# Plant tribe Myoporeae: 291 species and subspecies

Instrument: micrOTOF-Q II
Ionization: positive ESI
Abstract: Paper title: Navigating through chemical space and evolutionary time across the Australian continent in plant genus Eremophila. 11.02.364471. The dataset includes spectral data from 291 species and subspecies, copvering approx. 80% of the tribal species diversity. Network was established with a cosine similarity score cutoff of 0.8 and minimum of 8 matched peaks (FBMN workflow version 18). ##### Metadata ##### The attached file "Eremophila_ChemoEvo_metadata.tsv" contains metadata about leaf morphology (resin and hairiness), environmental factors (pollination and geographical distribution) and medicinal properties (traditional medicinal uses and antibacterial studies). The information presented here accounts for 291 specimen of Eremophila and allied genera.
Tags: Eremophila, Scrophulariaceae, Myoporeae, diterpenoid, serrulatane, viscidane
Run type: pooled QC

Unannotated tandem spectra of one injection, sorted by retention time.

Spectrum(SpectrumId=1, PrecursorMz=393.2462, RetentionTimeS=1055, mz=[81.069,93.070,95.085,107.085,109.101,119.085,121.101,123.117,133.102,135.117,147.116,149.131,161.133,175.149], int=[0.63,0.33,1.00,0.56,0.80,0.28,0.70,0.50,0.37,0.40,0.41,0.36,0.32,0.30])

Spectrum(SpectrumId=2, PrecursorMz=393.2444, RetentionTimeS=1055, mz=[81.070,93.070,95.085,105.070,107.085,109.101,119.085,121.101,123.117,135.117,147.116,149.132,163.147,189.163], int=[0.67,0.47,1.00,0.30,0.58,0.56,0.33,0.78,0.41,0.53,0.36,0.38,0.33,0.27])

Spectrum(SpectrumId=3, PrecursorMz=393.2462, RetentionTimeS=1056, mz=[69.070,81.069,93.069,95.086,105.068,107.086,109.101,121.101,123.115,133.100,135.117,147.118,149.132,163.145], int=[0.32,0.85,0.38,1.00,0.39,0.80,0.78,0.86,0.68,0.35,0.57,0.47,0.46,0.34])

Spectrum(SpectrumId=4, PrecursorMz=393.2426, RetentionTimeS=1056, mz=[81.070,93.069,95.086,107.086,109.100,121.102,123.117,133.103,135.117,147.117,149.133,161.132,163.148,201.169], int=[0.99,0.49,0.91,0.64,0.85,1.00,0.58,0.43,0.62,0.47,0.50,0.39,0.46,0.35])

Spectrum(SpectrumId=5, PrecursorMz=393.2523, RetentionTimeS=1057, mz=[81.069,93.071,95.086,105.070,107.085,109.102,119.084,121.099,123.118,135.116,147.115,149.133,161.131,376.259], int=[0.70,0.35,1.00,0.32,0.54,0.59,0.36,0.77,0.59,0.54,0.51,0.50,0.35,0.36])

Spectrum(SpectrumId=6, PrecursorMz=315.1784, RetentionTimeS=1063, mz=[67.053,81.069,82.068,109.102,161.094,205.085,207.101,231.101], int=[0.29,0.10,0.04,1.00,0.04,0.07,0.21,0.09])

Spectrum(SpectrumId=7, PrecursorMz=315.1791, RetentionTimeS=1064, mz=[67.054,81.069,109.102,110.104,189.085,207.104,207.140,231.097,237.126], int=[0.17,0.05,1.00,0.08,0.09,0.14,0.05,0.07,0.04])

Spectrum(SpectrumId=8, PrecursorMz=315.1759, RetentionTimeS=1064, mz=[67.055,68.088,81.070,109.101,110.104,186.103,189.093,207.100,231.101,245.117], int=[0.16,0.03,0.12,1.00,0.07,0.03,0.09,0.13,0.05,0.03])

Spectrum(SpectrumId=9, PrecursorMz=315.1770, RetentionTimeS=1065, mz=[67.054,81.072,109.101,110.108,123.086,161.098,183.100,189.086,207.102,231.106,233.109], int=[0.21,0.05,1.00,0.06,0.03,0.03,0.04,0.03,0.13,0.07,0.03])

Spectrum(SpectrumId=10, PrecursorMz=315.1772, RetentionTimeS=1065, mz=[67.055,81.076,109.101,110.101,143.083,189.092,207.101,208.096,231.102], int=[0.23,0.06,1.00,0.05,0.04,0.09,0.16,0.05,0.12])

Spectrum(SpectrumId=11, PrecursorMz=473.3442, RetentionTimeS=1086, mz=[133.119,161.133,177.132,187.149,189.159,201.170,203.187,207.169,247.166,263.217,427.353,428.361,429.337,437.334], int=[0.09,0.10,0.09,0.09,0.20,0.10,0.12,0.38,0.17,0.09,1.00,0.30,0.09,0.11])

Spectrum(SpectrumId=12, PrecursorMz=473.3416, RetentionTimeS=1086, mz=[119.090,123.119,135.118,175.149,177.161,189.165,201.166,203.180,207.175,247.168,427.356,428.354,428.448,437.334], int=[0.10,0.13,0.27,0.14,0.11,0.22,0.12,0.10,0.31,0.19,1.00,0.30,0.10,0.15])

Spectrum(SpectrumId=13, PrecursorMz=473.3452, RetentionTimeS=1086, mz=[133.101,135.118,147.116,189.162,203.179,205.160,207.171,208.171,247.162,427.355,428.363,429.359,437.338,473.349], int=[0.09,0.14,0.14,0.16,0.14,0.11,0.31,0.12,0.10,1.00,0.36,0.11,0.18,0.11])

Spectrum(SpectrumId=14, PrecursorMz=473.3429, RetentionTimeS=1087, mz=[109.098,149.133,189.160,201.169,203.182,205.153,207.173,247.168,301.214,427.352,428.355,429.364,437.337,438.351], int=[0.08,0.09,0.18,0.09,0.19,0.09,0.51,0.18,0.08,1.00,0.37,0.11,0.16,0.09])

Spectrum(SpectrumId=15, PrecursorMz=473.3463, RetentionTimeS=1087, mz=[119.081,133.100,135.118,175.149,189.161,201.161,203.178,207.174,215.187,247.172,255.209,427.355,428.353,437.343], int=[0.10,0.09,0.10,0.10,0.21,0.12,0.11,0.38,0.08,0.17,0.08,1.00,0.34,0.12])

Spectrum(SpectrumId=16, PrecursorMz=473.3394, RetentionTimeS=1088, mz=[119.088,133.102,135.119,175.147,187.157,189.162,203.176,207.171,247.167,301.214,391.339,427.357,428.358,437.339], int=[0.10,0.13,0.11,0.15,0.17,0.20,0.19,0.41,0.13,0.13,0.13,1.00,0.25,0.26])

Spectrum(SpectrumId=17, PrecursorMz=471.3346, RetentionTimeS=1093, mz=[109.103,149.133,163.125,175.155,191.178,203.177,207.173,235.168,236.173,236.209,253.189,283.229,425.340,427.358], int=[0.06,0.08,0.07,0.07,0.13,0.06,0.07,1.00,0.13,0.07,0.06,0.06,0.07,0.15])

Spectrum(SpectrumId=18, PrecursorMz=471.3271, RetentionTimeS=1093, mz=[95.084,123.120,135.113,159.122,189.157,189.187,191.187,217.162,233.184,235.167,236.170,425.334,426.345,435.319], int=[0.06,0.09,0.07,0.06,0.12,0.07,0.08,0.09,0.07,1.00,0.23,0.08,0.05,0.05])

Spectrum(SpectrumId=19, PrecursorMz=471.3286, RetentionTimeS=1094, mz=[109.099,121.098,175.150,187.145,189.161,191.183,201.159,203.175,207.173,217.158,235.168,236.174,425.347,427.355], int=[0.08,0.05,0.09,0.06,0.13,0.07,0.09,0.05,0.07,0.08,1.00,0.19,0.13,0.07])

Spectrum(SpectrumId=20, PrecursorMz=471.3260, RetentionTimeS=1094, mz=[135.115,147.113,189.161,191.180,207.175,209.187,217.156,219.177,235.167,236.170,407.324,425.326,426.369,453.330], int=[0.05,0.05,0.04,0.08,0.05,0.04,0.10,0.05,1.00,0.21,0.04,0.06,0.04,0.07])

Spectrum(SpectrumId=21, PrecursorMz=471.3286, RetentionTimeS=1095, mz=[95.086,161.130,175.146,189.162,191.181,192.184,207.177,217.160,235.168,236.173,237.183,407.314,425.339,453.336], int=[0.03,0.03,0.05,0.05,0.12,0.03,0.03,0.06,1.00,0.15,0.03,0.04,0.08,0.04])

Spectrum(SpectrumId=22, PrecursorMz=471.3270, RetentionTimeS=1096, mz=[109.101,161.129,175.148,189.163,191.179,203.178,217.162,233.194,235.169,236.170,407.330,425.338,435.312,453.337], int=[0.04,0.02,0.05,0.06,0.11,0.03,0.05,0.02,1.00,0.17,0.02,0.09,0.03,0.04])

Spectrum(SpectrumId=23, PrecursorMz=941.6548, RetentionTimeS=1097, mz=[177.167,223.187,235.169,236.165,263.158,407.337,425.355,435.326,435.461,436.325,453.331,454.338,471.347,472.344], int=[0.09,0.11,0.46,0.09,0.10,0.13,0.23,0.12,0.07,0.10,0.84,0.31,1.00,0.31])

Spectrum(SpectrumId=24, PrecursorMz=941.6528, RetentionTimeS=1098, mz=[177.166,187.148,223.160,235.171,407.331,408.313,425.341,435.320,436.378,453.334,454.336,471.344,472.339,473.365], int=[0.12,0.08,0.14,0.38,0.16,0.09,0.18,0.22,0.08,1.00,0.36,1.00,0.33,0.08])

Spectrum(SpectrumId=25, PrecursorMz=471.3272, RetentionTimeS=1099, mz=[149.131,175.151,189.164,191.178,203.180,207.172,217.158,235.168,236.171,407.332,425.339,426.342,435.336,453.334], int=[0.02,0.03,0.04,0.11,0.02,0.03,0.07,1.00,0.12,0.03,0.05,0.03,0.02,0.03])

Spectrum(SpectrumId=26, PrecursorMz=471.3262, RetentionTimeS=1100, mz=[107.083,135.115,147.119,175.149,187.149,189.161,191.178,203.176,217.156,235.168,236.172,407.335,425.341,453.345], int=[0.03,0.03,0.03,0.07,0.04,0.07,0.13,0.03,0.06,1.00,0.20,0.03,0.07,0.03])

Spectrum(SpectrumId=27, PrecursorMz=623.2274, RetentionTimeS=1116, mz=[165.119,171.112,447.300,545.215,604.414,605.230,606.238], int=[0.13,0.13,0.14,0.17,0.13,1.00,0.44])

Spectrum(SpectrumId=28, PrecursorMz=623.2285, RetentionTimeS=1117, mz=[273.205,303.254,478.899,545.223,573.217,573.299,591.292,605.227,606.226,607.234], int=[0.13,0.10,0.09,0.15,0.11,0.09,0.12,1.00,0.25,0.10])

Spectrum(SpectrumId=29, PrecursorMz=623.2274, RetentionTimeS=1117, mz=[221.055,255.113,259.207,545.215,546.247,573.199,604.450,605.234,606.231,607.236], int=[0.07,0.07,0.08,0.09,0.09,0.12,0.09,1.00,0.41,0.11])

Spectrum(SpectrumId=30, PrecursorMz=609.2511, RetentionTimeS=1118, mz=[227.141,229.086,566.392], int=[0.78,0.84,1.00])

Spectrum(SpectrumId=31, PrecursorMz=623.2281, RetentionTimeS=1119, mz=[466.112,545.248,546.240,546.301,573.188,605.238,606.244], int=[0.13,0.24,0.24,0.14,0.19,1.00,0.36])

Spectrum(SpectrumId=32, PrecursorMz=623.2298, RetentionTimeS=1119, mz=[161.150,177.079,512.763,545.201,563.234,573.197,573.350,605.234,606.227,606.336,607.218,608.236], int=[0.13,0.12,0.13,0.18,0.19,0.12,0.12,1.00,0.58,0.15,0.12,0.12])

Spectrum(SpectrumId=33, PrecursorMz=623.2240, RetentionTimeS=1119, mz=[545.214,562.290,563.192,573.205,605.238,605.387,606.241,607.249], int=[0.21,0.13,0.13,0.25,1.00,0.15,0.35,0.17])

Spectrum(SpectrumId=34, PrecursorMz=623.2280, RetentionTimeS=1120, mz=[198.178,545.215,573.204,574.220,587.381,605.229,606.240,607.240], int=[0.12,0.18,0.20,0.18,0.14,1.00,0.64,0.14])

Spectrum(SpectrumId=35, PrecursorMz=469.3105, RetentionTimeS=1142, mz=[95.086,119.085,147.114,177.160,187.148,189.165,201.162,205.158,207.174,233.152,234.156,235.167,423.327,425.342], int=[0.07,0.06,0.10,0.06,0.13,0.11,0.07,0.06,0.24,1.00,0.21,0.10,0.10,0.21])

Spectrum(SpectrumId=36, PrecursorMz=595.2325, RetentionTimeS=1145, mz=[105.068,161.129], int=[1.00,0.87])

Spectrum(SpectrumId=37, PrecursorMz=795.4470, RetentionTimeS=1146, mz=[81.068,151.106,227.170,267.211,285.220,303.227,303.332,304.231,371.228,372.214,408.243,475.229,476.199,673.437], int=[0.05,0.06,0.08,0.15,0.20,1.00,0.07,0.19,0.15,0.07,0.06,0.08,0.05,0.08])

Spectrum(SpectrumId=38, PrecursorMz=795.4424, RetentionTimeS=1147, mz=[81.069,133.096,161.130,267.215,285.219,303.233,304.236,321.241,353.208,371.216,372.232,389.229,493.196,673.449], int=[0.06,0.06,0.10,0.14,0.16,1.00,0.22,0.14,0.08,0.24,0.09,0.06,0.06,0.10])

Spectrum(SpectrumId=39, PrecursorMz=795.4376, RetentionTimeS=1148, mz=[107.085,179.140,259.202,267.210,285.219,303.229,304.232,305.235,321.249,353.194,371.219,372.237,475.251,673.461], int=[0.05,0.04,0.04,0.08,0.15,1.00,0.20,0.05,0.08,0.04,0.19,0.04,0.07,0.04])

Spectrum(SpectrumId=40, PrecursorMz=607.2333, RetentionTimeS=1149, mz=[524.134,527.867,547.225,548.222,579.286,599.343], int=[0.36,0.35,1.00,0.62,0.75,0.35])

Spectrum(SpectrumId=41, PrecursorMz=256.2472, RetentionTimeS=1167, mz=[69.070,71.081,72.079,74.058,81.067,88.075,100.076,102.090,116.111], int=[0.10,0.20,0.12,0.23,0.14,1.00,0.13,0.60,0.20])

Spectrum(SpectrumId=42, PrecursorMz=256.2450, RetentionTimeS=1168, mz=[57.070,69.065,71.049,71.087,74.060,85.097,88.077,93.064,102.090,102.121,105.142,116.103], int=[0.22,0.28,0.27,0.60,0.45,0.24,1.00,0.18,0.82,0.22,0.18,0.17])

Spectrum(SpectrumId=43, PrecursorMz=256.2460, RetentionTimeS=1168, mz=[67.053,71.085,74.063,81.064,83.085,88.075,89.077,100.076,102.091,116.107,158.160], int=[0.13,0.18,0.12,0.13,0.09,1.00,0.10,0.11,0.48,0.12,0.12])

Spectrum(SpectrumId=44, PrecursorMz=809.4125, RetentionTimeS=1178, mz=[83.084,117.108,172.131,187.148,200.135,213.152,225.169,241.204,267.206,285.219,303.231,304.234], int=[0.06,0.05,0.06,0.05,0.07,0.07,0.05,0.06,0.09,0.22,1.00,0.31])

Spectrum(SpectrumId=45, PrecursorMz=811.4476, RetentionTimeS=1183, mz=[135.115,152.117,219.168,227.182,267.208,285.221,286.218,303.230,304.231,305.239,411.252,509.293,793.419,793.492], int=[0.06,0.05,0.06,0.05,0.12,0.21,0.10,1.00,0.40,0.05,0.04,0.04,0.05,0.05])

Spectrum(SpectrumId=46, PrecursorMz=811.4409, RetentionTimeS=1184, mz=[81.068,107.090,137.086,161.131,177.163,187.144,267.205,285.228,286.225,303.229,304.239,406.203,509.247,653.465], int=[0.03,0.04,0.03,0.03,0.03,0.03,0.11,0.12,0.03,1.00,0.14,0.03,0.03,0.03])

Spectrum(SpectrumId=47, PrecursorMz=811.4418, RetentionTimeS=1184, mz=[111.086,125.092,135.110,135.141,151.104,177.129,187.143,205.164,267.206,268.232,285.220,303.230,304.234,793.450], int=[0.04,0.05,0.04,0.03,0.03,0.04,0.04,0.04,0.10,0.04,0.13,1.00,0.34,0.04])

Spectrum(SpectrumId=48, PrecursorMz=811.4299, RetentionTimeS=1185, mz=[109.098,121.100,123.137,161.134,171.126,229.176,259.242,267.205,285.224,303.230,304.236,305.247,371.256,509.181], int=[0.05,0.03,0.03,0.05,0.04,0.03,0.05,0.08,0.12,1.00,0.24,0.04,0.04,0.03])

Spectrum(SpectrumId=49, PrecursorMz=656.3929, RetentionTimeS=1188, mz=[133.101,135.116,147.115,189.166,215.140,233.152,234.155,267.208,285.223,303.234,304.235,305.233,407.239,603.427], int=[0.09,0.10,0.10,0.10,0.25,0.70,0.14,0.17,0.23,1.00,0.15,0.08,0.27,0.11])

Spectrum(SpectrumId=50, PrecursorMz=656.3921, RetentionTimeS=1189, mz=[95.088,109.102,177.085,191.106,197.144,215.140,233.156,234.161,267.205,285.220,303.231,304.233,407.240,408.227], int=[0.07,0.09,0.18,0.08,0.07,0.21,0.65,0.10,0.08,0.20,1.00,0.22,0.18,0.09])

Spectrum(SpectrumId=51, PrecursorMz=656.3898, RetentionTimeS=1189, mz=[109.100,123.109,151.073,173.128,187.148,215.147,233.153,234.151,285.220,303.234,303.330,304.239,407.247,408.240], int=[0.08,0.07,0.07,0.16,0.10,0.15,0.69,0.11,0.16,1.00,0.08,0.12,0.29,0.08])

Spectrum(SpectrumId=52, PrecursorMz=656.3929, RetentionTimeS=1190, mz=[93.068,109.098,133.100,135.114,177.091,187.146,215.143,233.151,234.159,257.221,285.220,303.230,304.234,407.243], int=[0.09,0.10,0.09,0.08,0.10,0.13,0.28,0.68,0.14,0.11,0.18,1.00,0.20,0.23])

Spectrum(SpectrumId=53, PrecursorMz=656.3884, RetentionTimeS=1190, mz=[81.067,95.084,121.101,133.102,151.073,189.163,191.099,215.142,233.151,234.156,285.219,303.228,304.233,407.235], int=[0.06,0.07,0.06,0.07,0.11,0.11,0.08,0.14,0.60,0.12,0.22,1.00,0.17,0.26])

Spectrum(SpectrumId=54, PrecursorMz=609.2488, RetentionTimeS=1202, mz=[559.236,591.270,592.261], int=[0.98,1.00,0.98])

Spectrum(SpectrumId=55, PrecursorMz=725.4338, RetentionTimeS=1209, mz=[81.069,107.087,265.182,267.210,275.230,283.201,283.266,284.203,285.218,301.215,302.227,303.230,304.237,305.230], int=[0.15,0.07,0.08,0.12,0.07,0.08,0.07,0.07,0.10,0.28,0.10,1.00,0.27,0.07])

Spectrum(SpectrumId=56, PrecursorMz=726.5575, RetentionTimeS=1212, mz=[153.122,189.163,267.206,285.217,301.212,303.228,304.234,305.237,371.238,586.346,669.474], int=[0.14,0.14,0.14,0.19,0.17,1.00,0.40,0.18,0.16,0.14,0.15])

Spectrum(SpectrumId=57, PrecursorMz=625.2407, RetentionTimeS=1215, mz=[99.024,149.134,175.132,259.190,301.213,303.229,521.311,538.250,566.264,567.235], int=[0.54,0.51,0.50,0.45,0.85,0.56,0.70,1.00,0.49,0.40])

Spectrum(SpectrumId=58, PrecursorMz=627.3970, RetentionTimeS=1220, mz=[109.103,149.137,161.132,221.118,285.221,289.174,301.199,303.229,304.239,321.270,538.256,565.311,566.255,625.272], int=[0.08,0.08,0.12,0.19,0.12,0.18,0.08,0.59,0.08,0.10,0.10,0.08,0.12,1.00])

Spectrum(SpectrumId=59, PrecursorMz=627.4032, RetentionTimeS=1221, mz=[81.065,135.117,165.056,201.159,203.179,221.118,285.222,289.173,303.227,304.232,539.248,539.317,566.229,625.258], int=[0.07,0.13,0.14,0.11,0.16,0.23,0.10,0.15,0.42,0.09,0.08,0.08,0.08,1.00])

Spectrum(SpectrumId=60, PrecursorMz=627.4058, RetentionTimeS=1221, mz=[161.132,163.125,179.142,203.180,221.117,267.208,271.163,285.220,289.178,303.231,304.240,321.239,625.254,625.327], int=[0.16,0.16,0.18,0.34,0.31,0.34,0.17,0.18,0.28,0.92,0.29,0.16,1.00,0.36])
